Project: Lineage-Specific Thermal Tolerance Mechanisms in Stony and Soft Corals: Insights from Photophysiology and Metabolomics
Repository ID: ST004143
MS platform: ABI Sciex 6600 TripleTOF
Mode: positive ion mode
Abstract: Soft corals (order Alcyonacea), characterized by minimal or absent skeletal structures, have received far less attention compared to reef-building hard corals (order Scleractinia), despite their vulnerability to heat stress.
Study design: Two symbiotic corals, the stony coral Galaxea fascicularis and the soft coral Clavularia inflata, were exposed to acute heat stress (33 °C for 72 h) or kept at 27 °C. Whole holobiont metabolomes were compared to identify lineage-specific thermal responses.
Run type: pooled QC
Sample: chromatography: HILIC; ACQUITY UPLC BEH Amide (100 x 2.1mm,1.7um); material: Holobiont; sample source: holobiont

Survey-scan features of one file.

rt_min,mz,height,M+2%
4.31,214.144,1.1e6,-
4.31,315.195,1.1e6,-
4.31,218.150,9.8e5,-
4.32,98.097,1.4e7,-
4.32,155.082,1.3e7,-
4.32,254.161,1.0e7,-
4.32,83.060,7.5e6,-
4.32,114.103,3.0e6,-
4.32,297.185,2.7e6,-
4.32,204.078,2.1e6,-
4.32,393.297,1.5e6,-
4.33,111.067,3.4e6,-
4.33,278.106,1.6e6,-
4.33,192.123,1.0e6,-
4.34,74.096,7.1e6,-
4.34,170.129,9.8e5,-
4.35,168.069,2.7e6,-
4.35,162.087,1.1e6,-
4.35,266.160,1.0e6,-
4.37,202.046,1.3e6,-
4.37,317.019,1.2e6,-
4.37,123.047,1.0e6,-
4.38,159.115,6.3e6,-
4.38,199.039,1.1e6,-
4.39,112.112,2.6e6,-
4.39,74.071,1.8e6,-
4.39,140.107,1.6e6,-
4.40,159.115,7.0e6,-
4.40,240.108,5.5e6,13
4.40,256.086,3.8e6,-
4.40,196.073,3.6e6,-
4.40,102.055,2.0e6,-
4.40,216.171,1.9e6,-
4.40,281.135,1.2e6,-
4.40,120.081,1.1e6,-
4.40,258.119,1.1e6,-
4.41,83.060,6.3e6,-
4.41,287.208,5.0e6,-
4.41,255.091,1.5e6,-
4.42,94.065,3.4e6,-
4.42,206.077,2.0e6,-
4.42,289.151,1.4e6,-
4.43,130.098,1.2e7,-
4.43,112.087,3.4e6,-
4.43,70.065,1.5e6,-
4.43,251.150,1.2e6,-
4.44,213.146,1.1e6,-
4.44,139.018,9.7e5,-
4.45,83.060,7.1e6,-
4.45,98.071,5.8e6,-
4.45,100.076,3.6e6,-
4.46,104.107,6.3e6,-
4.46,110.071,4.1e6,-
4.46,330.130,2.9e6,-
4.46,220.129,2.7e6,-
4.48,98.975,1.2e7,-
4.48,195.124,1.9e6,-
4.48,185.059,1.2e6,-
4.49,141.066,1.1e7,-
4.49,84.081,3.3e6,-
4.49,115.087,2.5e6,-
4.50,154.084,1.3e6,-
4.50,168.052,1.1e6,-
4.51,275.196,1.3e7,-
4.51,301.212,3.1e6,-
4.51,202.155,2.1e6,-
4.51,273.192,1.9e6,-
4.52,182.058,1.2e7,-
4.52,226.092,1.1e7,14
4.52,242.070,9.0e6,-
4.52,297.178,3.4e6,-
4.52,267.119,2.4e6,-
4.52,325.152,2.1e6,-
4.52,244.103,2.1e6,-
4.52,384.082,1.7e6,-
4.52,274.224,1.3e6,-
4.52,323.194,1.2e6,-
4.52,369.187,1.2e6,-
4.52,82.998,1.1e6,-
4.52,368.104,9.8e5,-
4.53,140.068,7.2e6,-
4.53,200.077,4.3e6,16
4.53,235.165,3.3e6,-
4.53,216.054,3.1e6,-
4.53,257.147,1.7e6,-
4.53,143.039,1.6e6,-
4.53,102.055,1.6e6,-
4.53,156.042,1.5e6,-
4.53,119.083,1.2e6,-
4.53,241.103,1.1e6,-
4.54,125.025,4.8e6,-
4.54,160.046,3.7e6,-
4.54,77.042,2.5e6,-
4.54,412.353,2.0e6,-
4.54,286.044,1.4e6,-
4.54,185.021,9.7e5,-
4.54,101.008,9.6e5,-
4.55,84.081,6.4e6,-
4.55,323.040,3.0e6,-
4.55,116.107,1.6e6,-
4.56,130.086,1.6e7,-
4.56,167.048,1.4e7,-
4.56,183.061,8.3e6,-
4.56,143.036,4.8e6,-
4.56,146.081,4.5e6,-
4.56,262.038,2.6e6,-
4.56,281.030,2.3e6,-
4.56,200.026,1.9e6,-
4.56,424.025,1.4e6,-
4.56,255.981,1.1e6,-
4.56,244.033,1.0e6,-
4.58,158.012,1.1e7,-
4.58,282.014,1.1e7,-
4.58,166.051,1.0e7,-
4.58,284.046,5.4e6,-
4.58,300.024,2.9e6,-
4.58,97.991,2.4e6,-
4.58,398.976,2.2e6,-
4.58,240.987,1.9e6,-
4.58,78.037,1.9e6,-
4.58,284.011,1.7e6,-
4.58,258.998,1.7e6,-
4.58,340.988,1.6e6,-
4.58,274.975,1.4e6,-
4.58,298.978,1.1e6,-
4.58,325.023,9.7e5,-
4.59,265.052,4.3e6,30
4.59,256.965,2.8e6,-
4.59,258.014,2.0e6,20
4.59,440.003,1.6e6,22
4.59,338.968,1.4e6,-
4.59,268.033,1.0e6,-
4.60,297.991,5.2e6,-
4.60,307.062,4.7e6,26
4.60,266.036,3.6e6,-
4.60,223.041,3.2e6,-
4.60,322.990,2.9e6,-
4.60,247.202,2.3e6,-
4.60,143.995,1.8e6,-
4.60,382.999,1.8e6,-
4.60,224.025,1.2e6,-
4.60,267.037,1.1e6,-
4.61,98.975,1.4e7,-
4.61,240.003,5.1e6,-
4.61,197.992,2.9e6,-
4.61,180.978,2.1e6,-
4.61,283.015,2.0e6,-
4.61,283.000,1.3e6,-
4.61,339.017,1.2e6,-
4.61,225.039,1.0e6,-
4.61,224.042,9.6e5,-
4.62,105.104,4.0e6,-
4.62,242.036,3.1e6,-
4.62,167.055,1.2e6,-
4.62,82.998,1.1e6,-
4.62,382.015,1.1e6,-
4.65,104.112,8.3e6,33
4.65,104.103,7.1e6,-
4.65,104.114,2.2e6,-
4.65,105.113,1.9e6,-
4.65,116.986,1.6e6,-
4.65,152.071,9.7e5,-
4.65,307.012,9.7e5,-
4.66,179.005,1.0e7,-
4.66,182.079,4.4e6,-
4.66,242.087,3.3e6,-
4.66,258.065,2.2e6,-
4.66,263.196,1.7e6,-
4.66,283.114,1.0e6,-
4.67,104.103,5.6e6,-
4.67,142.086,2.9e6,-
4.67,160.088,2.5e6,-
4.67,160.090,1.5e6,-
4.67,184.046,1.2e6,-
4.69,104.111,1.4e7,-
4.69,104.112,6.8e6,-
4.69,98.096,1.6e6,-
4.69,86.097,1.0e6,-
4.70,272.197,2.3e6,-
4.70,239.019,1.2e6,-
4.71,98.071,5.1e6,-
4.71,126.077,4.4e6,-
4.71,398.374,1.4e6,-
4.72,297.185,1.5e6,-
4.72,228.078,9.8e5,-
4.73,100.076,4.3e6,-
4.74,97.076,3.5e6,-
4.76,405.150,2.4e6,-
4.77,115.087,6.8e6,-
4.77,84.056,3.1e6,-
4.77,177.066,2.2e6,-
4.79,221.124,3.9e6,-
4.79,184.058,2.0e6,-
4.79,144.066,1.5e6,-
4.80,83.060,6.8e6,-
4.80,126.077,5.1e6,-
4.80,97.076,4.2e6,-
4.80,204.123,3.7e6,-
4.80,220.129,2.1e6,-
4.80,131.129,1.4e6,-
4.81,88.076,1.0e7,-
4.81,148.097,4.4e6,-
4.81,82.065,1.7e6,-
4.81,112.087,1.5e6,-
4.81,156.032,1.4e6,-
4.81,192.123,1.2e6,-
4.81,177.077,1.1e6,-
4.82,219.145,3.8e6,-
4.83,160.074,1.8e6,-
4.83,155.129,1.6e6,-
4.83,201.123,1.5e6,-
4.84,160.080,6.0e6,-
4.84,190.107,5.1e6,-
4.85,160.064,3.7e6,-
4.85,415.172,2.3e6,-
4.85,200.051,2.0e6,-
4.85,242.161,1.9e6,-
4.85,199.056,1.4e6,-
4.86,500.245,1.2e7,-
4.86,413.177,3.7e6,-
4.86,516.223,2.1e6,-
4.86,429.155,1.6e6,-
4.87,258.065,1.2e7,-
4.87,276.075,2.0e6,-
4.87,358.146,1.8e6,-
4.88,258.615,1.6e7,-
4.88,401.177,1.5e7,-
4.88,283.114,5.2e6,-
4.88,796.455,4.0e6,-
4.88,251.625,2.5e6,-
4.88,142.086,2.3e6,-
4.88,561.269,1.6e6,-
4.88,182.075,1.4e6,-
4.90,242.087,1.2e7,18
4.90,417.155,8.0e6,-
4.90,102.055,7.5e6,-
4.90,409.716,7.5e6,-
4.90,417.705,5.1e6,-
4.90,497.249,4.0e6,-
4.90,299.091,3.7e6,-
4.90,355.184,2.8e6,-
4.90,576.793,2.5e6,-
4.90,79.797,2.0e6,-
4.91,333.202,1.3e7,-
4.91,260.098,4.9e6,-
4.91,489.260,3.7e6,-
4.91,303.191,1.7e6,-
4.92,357.142,9.5e6,-
4.92,659.344,3.5e6,-
4.93,160.111,1.1e7,-
4.93,160.071,4.6e6,-
4.93,560.266,3.6e6,-
4.93,160.203,2.7e6,-
4.94,160.116,4.0e6,-
4.94,160.047,1.4e6,-
4.95,112.076,2.0e6,-
4.96,100.076,1.2e7,-
4.96,155.129,1.6e6,-
4.96,325.173,1.1e6,-
4.97,160.077,3.1e6,-
4.97,144.033,2.2e6,-
4.97,143.036,1.7e6,-
4.98,156.113,6.4e6,-
4.98,97.076,6.0e6,-
4.98,290.219,5.5e6,-
4.98,113.107,2.6e6,-
4.98,415.171,2.0e6,-
4.99,84.056,2.8e6,-
4.99,218.150,1.7e6,-
5.01,115.087,1.2e7,-
5.01,244.049,3.1e6,-
5.01,275.160,2.0e6,-
5.01,343.147,1.6e6,-
5.01,250.053,1.5e6,-
5.02,128.071,6.9e6,-
5.02,228.072,3.6e6,-
5.02,147.078,2.6e6,-
5.02,96.044,1.1e6,-
5.03,410.276,2.6e6,-
5.03,242.069,1.7e6,-
5.03,158.081,1.7e6,-
5.03,185.082,1.5e6,-
5.03,83.069,1.5e6,-
5.03,73.076,1.3e6,-
5.04,144.102,1.3e7,-
5.04,318.116,7.0e6,-
5.04,277.089,6.2e6,-
5.04,160.123,3.0e6,-
5.04,131.129,2.8e6,-
5.04,163.098,2.6e6,-
5.04,190.108,2.4e6,-
5.04,200.032,2.3e6,-
5.04,554.235,1.7e6,-
5.04,112.051,1.0e6,-
5.05,85.029,9.7e6,-
5.05,145.050,2.7e6,-
5.05,205.120,2.4e6,-
5.05,175.098,2.3e6,-
5.05,472.254,2.0e6,-
5.05,178.109,1.7e6,-
5.05,123.067,1.4e6,-
5.05,329.135,1.3e6,-
5.05,307.150,1.1e6,-
5.06,98.071,6.9e6,-
5.06,274.103,5.1e6,-
5.06,361.161,4.2e6,-
5.06,101.071,3.9e6,-
5.06,192.079,3.1e6,-
5.06,325.131,2.8e6,-
5.06,402.260,2.1e6,-
5.06,173.082,1.9e6,-
5.06,85.076,1.8e6,-
5.06,113.060,1.7e6,-
5.06,146.067,1.6e6,-
5.06,177.114,1.4e6,-
5.06,201.113,1.3e6,-
5.06,168.063,1.3e6,-
5.06,160.046,1.2e6,-
5.06,159.124,1.1e6,-
5.07,197.165,1.3e7,-
5.07,220.129,3.3e6,-
5.07,98.060,1.8e6,-
5.07,159.992,1.1e6,-
5.07,216.099,1.0e6,-
5.08,665.267,2.6e6,-
5.08,679.283,2.3e6,-
5.08,160.078,1.8e6,-
5.08,199.098,1.4e6,-
5.08,200.093,1.3e6,-
5.08,151.098,1.0e6,-
5.09,126.077,6.9e6,-
5.09,180.077,4.7e6,-
5.09,130.086,3.2e6,-
5.09,177.066,2.4e6,-
5.09,398.374,2.3e6,-
5.09,179.074,1.3e6,-
5.09,244.129,1.3e6,-
5.09,115.050,1.3e6,-
5.09,285.144,1.1e6,-
5.11,114.091,1.2e7,-
5.11,162.067,3.5e6,-
5.11,276.155,3.2e6,-
5.11,90.055,2.5e6,-
5.11,142.098,1.6e6,-
5.11,158.071,1.3e6,-
5.11,126.066,1.1e6,-
5.11,159.067,9.8e5,-
5.12,118.086,7.1e6,-
5.12,228.145,5.2e6,-
5.12,162.085,3.4e6,-
5.12,102.055,2.8e6,-
5.12,203.103,2.3e6,-
5.12,177.076,2.2e6,-
5.12,214.144,1.7e6,-
5.12,196.096,1.5e6,-
5.12,202.108,1.3e6,-
5.12,213.113,9.9e5,-
5.12,187.108,9.7e5,-
5.13,204.105,8.7e6,26
5.13,301.139,4.3e6,-
5.13,188.093,1.9e6,-
5.13,206.139,1.9e6,-
5.13,186.077,1.4e6,-
5.13,215.104,1.2e6,-
5.13,110.060,1.1e6,-
5.13,177.088,1.1e6,-
5.13,165.077,1.1e6,-
5.13,186.102,1.1e6,-
5.13,75.055,1.0e6,-
5.14,322.990,1.8e6,-
5.15,170.048,3.0e6,-
5.15,101.035,1.6e6,-
5.15,138.103,1.4e6,-
5.16,193.020,4.2e6,-
5.16,333.213,2.4e6,-
5.16,180.978,1.3e6,-
5.16,100.087,1.2e6,-
5.17,104.071,1.0e7,-
5.17,86.060,9.1e6,-
5.17,87.044,8.0e6,-
5.17,156.113,5.8e6,-
5.17,71.061,3.5e6,-
5.17,101.095,1.6e6,-
5.17,73.076,1.4e6,-
5.18,88.087,3.7e6,-
5.19,245.149,4.4e6,-
5.21,134.071,3.3e6,-
5.21,247.004,1.8e6,-
5.21,262.982,1.2e6,-
5.22,140.002,1.2e7,-
5.22,289.139,6.5e6,-
5.22,383.145,3.1e6,-
5.22,109.076,2.5e6,-
5.22,508.193,9.8e5,-
5.23,196.133,4.2e6,-
5.23,116.071,3.8e6,-
5.23,120.102,2.8e6,-
5.23,220.129,2.2e6,-
5.23,138.066,1.5e6,-
5.23,116.082,1.1e6,-
